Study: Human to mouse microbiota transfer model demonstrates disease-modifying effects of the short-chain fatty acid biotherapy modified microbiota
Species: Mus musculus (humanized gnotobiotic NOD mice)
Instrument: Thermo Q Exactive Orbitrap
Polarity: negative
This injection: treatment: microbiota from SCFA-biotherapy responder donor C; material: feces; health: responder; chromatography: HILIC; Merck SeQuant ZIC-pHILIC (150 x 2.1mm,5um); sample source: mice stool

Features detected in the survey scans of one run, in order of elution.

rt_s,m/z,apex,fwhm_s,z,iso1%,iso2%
456,188.0352,2.7e6,9,-,-,-
456,235.0612,2.3e6,6,-,-,-
456,248.0578,2.2e6,8,-,-,-
456,343.1004,2.2e6,18,-,-,-
456,283.0963,2.2e6,6,-,-,-
456,176.0382,2.1e6,11,-,-,-
456,192.0665,2.1e6,9,-,-,-
456,182.0456,1.9e6,8,-,-,-
456,320.1127,1.9e6,5,-,-,-
456,273.0984,1.8e6,11,-,-,-
456,266.0666,1.7e6,11,-,-,-
456,316.0824,1.6e6,10,-,-,-
456,363.1803,1.5e6,7,-,-,-
456,189.0766,1.5e6,5,-,-,-
456,189.0315,1.4e6,9,-,-,-
456,301.0557,1.4e6,12,-,-,-
457,225.0873,2.9e6,9,-,-,-
457,278.0669,2.9e6,10,-,-,-
457,583.2889,2.8e6,8,-,-,-
457,195.0857,2.7e6,7,-,-,-
457,286.0929,2.7e6,11,-,-,-
457,341.0869,2.7e6,11,-,-,-
457,320.0773,2.5e6,7,-,-,-
457,512.2683,2.5e6,6,-,-,-
457,293.1499,2.4e6,8,-,-,-
457,318.0981,2.4e6,7,-,-,-
457,222.0775,2.3e6,8,-,-,-
457,219.0673,2.2e6,4,-,-,-
457,299.1264,2.2e6,9,-,-,-
457,421.1603,2.2e6,9,-,-,-
457,278.1029,2.2e6,7,-,-,-
457,263.1289,2.2e6,10,-,-,-
457,195.0763,2.2e6,5,-,-,-
457,476.2775,2.1e6,6,-,-,-
457,579.2631,2.0e6,7,-,-,-
457,591.3168,2.0e6,6,-,-,-
457,141.0191,2.0e6,7,-,-,-
457,367.2117,2.0e6,12,-,-,-
457,505.1804,1.9e6,8,-,-,-
457,139.0399,1.9e6,10,-,-,-
457,266.1030,1.8e6,10,-,-,-
457,391.1760,1.8e6,10,-,-,-
457,126.0558,1.8e6,6,-,-,-
457,377.0864,1.8e6,9,-,-,-
457,276.0873,1.8e6,10,-,-,-
457,229.1440,1.7e6,8,-,-,-
457,280.1183,1.7e6,6,-,-,-
457,450.2629,1.6e6,6,-,-,-
457,304.0837,1.4e6,9,-,-,-
457,153.0666,1.4e6,10,-,-,-
457,236.0914,1.3e6,8,-,-,-
457,225.1124,1.3e6,10,-,-,-
458,255.0870,2.9e6,10,-,-,-
458,143.0348,2.8e6,7,-,-,-
458,348.1087,2.7e6,6,-,-,-
458,411.2369,2.7e6,5,-,-,-
458,409.2584,2.7e6,6,-,-,-
458,409.2227,2.7e6,6,-,-,-
458,353.1716,2.7e6,6,-,-,-
458,367.1017,2.6e6,7,-,-,-
458,246.0979,2.6e6,7,-,-,-
458,306.0978,2.6e6,8,-,-,-
458,171.1024,2.6e6,14,-,-,-
458,394.1128,2.5e6,7,-,-,-
458,256.0646,2.5e6,5,-,-,-
458,295.1291,2.4e6,7,-,-,-
458,349.1401,2.3e6,6,-,-,-
458,313.0921,2.3e6,8,-,-,-
458,401.2172,2.3e6,7,-,-,-
458,124.0401,2.3e6,11,-,-,-
458,180.0665,2.3e6,7,-,-,-
458,281.0660,2.3e6,9,-,-,-
458,182.0821,2.2e6,6,-,-,-
458,258.0980,2.2e6,10,-,-,-
458,360.1078,2.2e6,7,-,-,-
458,255.1236,2.1e6,6,-,-,-
458,186.0229,2.1e6,10,-,-,-
458,338.1236,2.1e6,7,-,-,-
458,300.1082,2.1e6,8,-,-,-
458,285.1115,2.1e6,7,-,-,-
458,303.0717,2.1e6,10,-,-,-
458,376.1028,2.1e6,8,-,-,-
458,292.0829,2.1e6,11,-,-,-
458,209.0457,2.1e6,11,-,-,-
458,339.1067,2.0e6,9,-,-,-
458,272.1355,2.0e6,7,-,-,-
458,161.0454,2.0e6,11,-,-,-
458,321.1094,2.0e6,5,-,-,-
458,165.0665,2.0e6,5,-,-,-
458,309.1454,2.0e6,11,-,-,-
458,289.1116,1.9e6,5,-,-,-
458,154.0619,1.9e6,4,-,-,-
458,366.1186,1.9e6,11,-,-,-
458,207.0665,1.8e6,6,-,-,-
458,96.9596,1.8e6,9,-,-,-
458,467.1658,1.7e6,6,-,-,-
458,336.1081,1.7e6,10,-,-,-
458,230.1029,1.7e6,9,-,-,-
458,217.1078,1.6e6,11,-,-,-
458,201.0766,1.6e6,11,-,-,-
